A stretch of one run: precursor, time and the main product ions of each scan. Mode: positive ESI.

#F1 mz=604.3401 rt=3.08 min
155.068[17]
173.126[22]
226.110[17]
248.118[42]
300.189[18]
340.165[31]
357.194[13]
453.246[14]
555.314[100]
556.306[40]

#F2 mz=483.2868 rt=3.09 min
195.114[10]
211.140[9]
215.138[100]
244.118[8]
297.129[9]
298.168[8]
316.181[22]
318.159[8]
336.148[8]
409.234[8]

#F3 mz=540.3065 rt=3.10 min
183.146[13]
200.137[48]
201.139[14]
211.140[15]
215.138[100]
216.145[15]
228.133[29]
308.195[18]
316.179[14]
427.260[17]

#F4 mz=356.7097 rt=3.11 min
152.076[8]
181.091[8]
223.119[16]
229.155[100]
230.155[12]
240.145[38]
294.889[8]
301.173[9]
337.202[12]
348.195[9]

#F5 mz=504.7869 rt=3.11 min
213.087[6]
215.133[4]
226.119[5]
230.112[100]
231.110[12]
339.202[5]
340.186[6]
438.261[5]
468.239[10]
503.286[4]

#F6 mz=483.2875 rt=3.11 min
104.051[30]
116.069[21]
183.148[39]
188.068[20]
215.134[100]
216.138[23]
295.143[37]
298.189[22]
391.228[20]
421.279[32]

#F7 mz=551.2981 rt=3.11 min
200.142[32]
228.134[13]
229.152[24]
230.155[8]
235.118[8]
250.115[17]
326.208[100]
327.208[11]
437.739[9]
455.242[8]

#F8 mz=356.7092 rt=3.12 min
180.116[4]
181.094[4]
183.152[3]
212.144[5]
223.121[9]
229.104[3]
229.151[100]
230.153[15]
240.145[13]
291.163[4]

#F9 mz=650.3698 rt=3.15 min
213.085[15]
226.117[31]
230.110[100]
266.120[18]
323.168[28]
331.162[13]
419.718[13]
428.208[33]
468.244[15]
650.371[18]

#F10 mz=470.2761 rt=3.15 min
120.081[20]
155.078[23]
217.131[38]
229.152[100]
230.153[15]
239.141[10]
245.138[17]
279.171[24]
376.235[12]
393.220[9]

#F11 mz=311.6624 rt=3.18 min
116.069[100]
117.075[8]
120.081[7]
136.074[19]
217.130[35]
235.143[11]
245.129[20]
261.123[5]
263.136[39]
264.135[7]

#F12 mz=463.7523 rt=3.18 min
120.077[8]
217.132[10]
236.142[7]
245.074[9]
245.113[100]
246.117[13]
294.174[8]
342.180[25]
409.169[7]
455.257[12]

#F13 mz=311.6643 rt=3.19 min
116.070[100]
136.072[14]
174.143[15]
217.131[46]
233.126[27]
235.145[22]
236.149[16]
245.126[31]
263.136[29]
264.146[21]

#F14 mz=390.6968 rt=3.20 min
116.073[14]
143.090[14]
143.111[24]
171.068[16]
171.111[100]
172.110[17]
180.026[15]
230.095[19]
281.145[25]
387.189[15]

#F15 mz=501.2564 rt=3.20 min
183.149[11]
213.085[8]
217.134[5]
230.112[100]
231.112[12]
245.128[4]
261.123[5]
269.159[5]
302.151[5]
337.221[5]

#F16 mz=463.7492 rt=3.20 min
104.048[23]
210.087[22]
217.134[32]
229.124[24]
245.061[22]
245.114[100]
245.219[22]
246.105[22]
306.158[25]
308.194[30]

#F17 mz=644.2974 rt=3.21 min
217.138[52]
226.123[36]
227.101[59]
228.139[38]
229.155[100]
344.187[49]
428.210[68]
429.221[46]
526.267[37]
530.288[71]

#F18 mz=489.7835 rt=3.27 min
86.095[9]
173.126[33]
201.121[20]
226.116[34]
229.151[63]
230.154[11]
326.209[100]
327.208[35]
340.158[44]
453.249[26]

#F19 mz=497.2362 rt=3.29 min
116.069[100]
117.071[7]
136.072[5]
230.078[9]
233.118[8]
243.110[6]
261.129[6]
358.129[10]
376.188[6]
489.277[5]

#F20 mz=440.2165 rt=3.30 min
98.059[15]
116.068[100]
129.068[16]
129.098[15]
136.075[27]
216.085[13]
243.114[13]
244.096[25]
248.106[14]
261.155[13]

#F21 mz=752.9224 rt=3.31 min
215.136[68]
226.116[19]
340.160[26]
453.244[13]
545.289[9]
635.346[9]
638.353[9]
653.358[100]
654.365[38]
655.366[9]

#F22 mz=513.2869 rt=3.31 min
120.075[6]
171.149[19]
173.127[8]
199.140[11]
217.132[11]
245.112[100]
246.117[11]
342.174[11]
358.207[6]
472.292[7]

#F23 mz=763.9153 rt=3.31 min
198.120[45]
215.138[100]
226.123[61]
338.181[48]
340.161[60]
425.246[33]
425.262[43]
475.205[41]
523.248[33]
653.357[68]

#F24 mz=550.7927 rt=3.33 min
155.081[5]
183.147[8]
217.133[10]
230.111[100]
231.117[10]
235.143[11]
245.127[11]
263.138[11]
337.220[15]
365.216[12]

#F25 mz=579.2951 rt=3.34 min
169.095[10]
229.153[100]
230.152[16]
238.113[11]
263.142[9]
309.148[9]
325.201[11]
332.160[11]
440.246[18]
534.227[11]

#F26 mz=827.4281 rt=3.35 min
212.105[25]
229.156[44]
230.113[100]
246.114[27]
263.899[23]
337.222[29]
365.211[39]
440.246[41]
534.209[22]
594.310[22]

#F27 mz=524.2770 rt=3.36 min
171.148[27]
199.144[100]
229.153[54]
245.110[10]
247.115[6]
282.180[7]
383.200[8]
425.204[29]
425.721[9]
480.257[10]

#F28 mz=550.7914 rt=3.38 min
183.147[8]
213.085[6]
230.112[100]
231.115[13]
235.143[11]
245.126[9]
252.135[6]
263.138[12]
337.221[14]
365.216[12]

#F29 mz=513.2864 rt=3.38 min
171.146[7]
172.149[11]
199.142[33]
227.102[9]
245.114[100]
246.120[10]
342.178[8]
343.187[5]
455.267[8]
472.289[6]

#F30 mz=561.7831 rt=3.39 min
136.076[26]
230.111[58]
235.143[100]
245.127[21]
263.138[88]
264.137[43]
337.223[20]
360.185[26]
430.723[18]
527.292[26]

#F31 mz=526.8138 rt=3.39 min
169.128[23]
183.146[27]
199.142[20]
229.153[100]
230.161[14]
245.107[19]
353.215[13]
393.210[14]
480.276[15]
524.330[13]

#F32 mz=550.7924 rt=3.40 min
136.072[5]
155.082[6]
230.112[100]
231.113[6]
235.144[7]
245.130[6]
263.137[10]
337.222[11]
365.216[18]
399.199[8]

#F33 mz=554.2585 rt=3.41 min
136.082[10]
183.148[16]
230.115[32]
231.101[31]
232.101[14]
263.138[10]
370.145[18]
437.227[12]
483.222[21]
554.259[100]

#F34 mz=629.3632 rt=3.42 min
230.148[18]
245.123[28]
248.119[16]
287.152[19]
314.175[19]
328.192[19]
328.227[71]
398.150[16]
475.301[20]
629.367[100]

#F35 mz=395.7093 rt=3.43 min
86.096[33]
118.083[28]
217.131[56]
224.116[24]
229.158[100]
230.155[42]
233.136[35]
251.156[24]
253.139[39]
261.125[64]

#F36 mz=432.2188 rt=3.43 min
76.038[9]
120.080[100]
127.041[8]
154.948[9]
213.101[9]
223.110[33]
245.127[18]
271.145[10]
316.163[18]
326.166[19]

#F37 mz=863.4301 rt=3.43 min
169.094[15]
199.104[16]
227.098[32]
245.132[10]
298.177[10]
326.167[22]
374.177[8]
542.263[8]
548.274[14]
863.428[100]

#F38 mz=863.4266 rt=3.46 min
217.136[19]
226.120[21]
227.102[31]
232.009[17]
326.176[26]
413.217[15]
445.245[15]
473.237[24]
548.265[21]
863.433[100]

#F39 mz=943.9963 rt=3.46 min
167.115[54]
229.161[63]
346.147[74]
527.281[100]
528.194[59]
603.222[52]
636.187[84]
678.908[53]
684.355[74]
685.340[88]

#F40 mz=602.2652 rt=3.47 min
110.068[20]
167.080[34]
217.133[100]
245.131[30]
340.132[69]
360.183[53]
459.227[33]
487.208[50]
488.197[26]
602.272[30]

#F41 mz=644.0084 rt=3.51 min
127.037[23]
169.094[22]
213.124[100]
266.194[21]
342.174[22]
381.184[26]
475.724[23]
484.306[22]
573.309[21]
644.017[70]

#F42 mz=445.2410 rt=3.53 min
136.074[70]
217.129[50]
229.153[48]
235.142[100]
245.128[63]
263.134[96]
286.172[32]
360.188[29]
383.230[67]
399.193[30]

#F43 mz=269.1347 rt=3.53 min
77.933[6]
85.102[11]
115.015[7]
135.121[11]
169.158[9]
197.110[7]
225.064[8]
227.243[7]
250.213[6]
269.135[100]

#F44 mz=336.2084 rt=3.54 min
86.096[39]
120.080[91]
132.100[100]
171.147[64]
195.111[19]
199.142[43]
217.132[14]
279.168[14]
296.194[15]
314.186[18]

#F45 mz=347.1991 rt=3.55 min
150.052[4]
167.165[4]
171.147[100]
172.153[11]
188.065[7]
199.102[4]
199.143[35]
221.125[5]
235.106[5]
245.128[6]

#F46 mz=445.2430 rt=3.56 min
136.074[31]
217.133[36]
229.151[100]
235.140[66]
245.128[39]
263.137[81]
264.141[30]
286.176[22]
383.225[80]
399.200[28]

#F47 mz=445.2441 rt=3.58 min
136.075[40]
217.135[23]
229.153[100]
235.143[73]
236.148[17]
245.129[31]
263.136[64]
383.229[76]
384.227[20]
399.196[15]

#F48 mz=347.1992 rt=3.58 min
120.082[11]
129.102[13]
150.053[21]
171.149[100]
199.141[32]
235.103[23]
245.116[13]
334.167[10]
338.877[11]
342.193[11]

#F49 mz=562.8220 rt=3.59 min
118.085[23]
171.146[28]
199.105[29]
199.141[43]
227.101[37]
245.127[25]
342.183[25]
344.179[100]
345.182[18]
455.265[24]

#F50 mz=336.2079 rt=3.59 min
86.095[42]
120.082[100]
132.100[95]
171.147[73]
195.112[21]
199.144[52]
200.144[15]
246.139[14]
279.169[20]
296.185[21]

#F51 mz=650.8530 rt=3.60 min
136.076[5]
173.130[7]
201.119[13]
230.114[100]
231.118[19]
300.187[18]
337.221[13]
365.222[7]
463.255[11]
594.330[7]

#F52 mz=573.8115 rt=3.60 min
171.146[64]
199.142[100]
217.138[33]
230.109[39]
245.126[28]
379.176[22]
381.176[23]
474.743[69]
474.779[26]
572.305[38]

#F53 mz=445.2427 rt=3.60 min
136.051[44]
136.075[29]
217.133[24]
229.160[24]
230.152[24]
235.144[100]
245.124[37]
263.138[34]
360.190[35]
383.233[78]

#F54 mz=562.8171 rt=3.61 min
171.148[43]
199.105[17]
199.140[24]
227.100[20]
230.112[92]
245.124[18]
261.163[17]
289.155[16]
344.178[100]
472.242[19]

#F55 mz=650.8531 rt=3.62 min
190.122[28]
230.108[100]
240.131[26]
240.169[28]
264.137[25]
268.161[30]
279.128[27]
323.261[27]
435.283[28]
455.265[26]

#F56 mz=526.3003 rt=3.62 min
171.089[27]
181.092[31]
215.145[38]
227.154[32]
263.100[12]
312.173[41]
313.172[17]
395.221[20]
413.220[25]
526.304[100]

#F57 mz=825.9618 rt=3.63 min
197.049[10]
230.119[10]
239.105[8]
245.886[13]
355.912[8]
453.148[10]
469.918[12]
523.253[8]
653.346[12]
825.972[100]

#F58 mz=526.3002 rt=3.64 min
215.136[29]
226.148[22]
254.157[24]
278.153[43]
284.176[28]
312.166[57]
313.123[21]
314.146[24]
414.220[30]
526.303[100]

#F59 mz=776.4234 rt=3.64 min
245.112[100]
246.116[14]
296.199[12]
342.191[8]
456.281[12]
583.328[20]
626.352[12]
725.412[54]
726.438[11]
727.412[11]

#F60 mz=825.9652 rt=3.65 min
230.113[22]
245.107[28]
319.934[25]
324.171[24]
334.939[24]
337.906[23]
374.926[23]
409.242[22]
738.432[25]
825.969[100]

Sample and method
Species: Staphylococcus aureus
Acquired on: maXis
Clinical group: atopic dermatitis
Extract: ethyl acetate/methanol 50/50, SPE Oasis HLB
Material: bacterial isolate extract
Title: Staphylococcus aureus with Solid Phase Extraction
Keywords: metabolomics, LC-MS
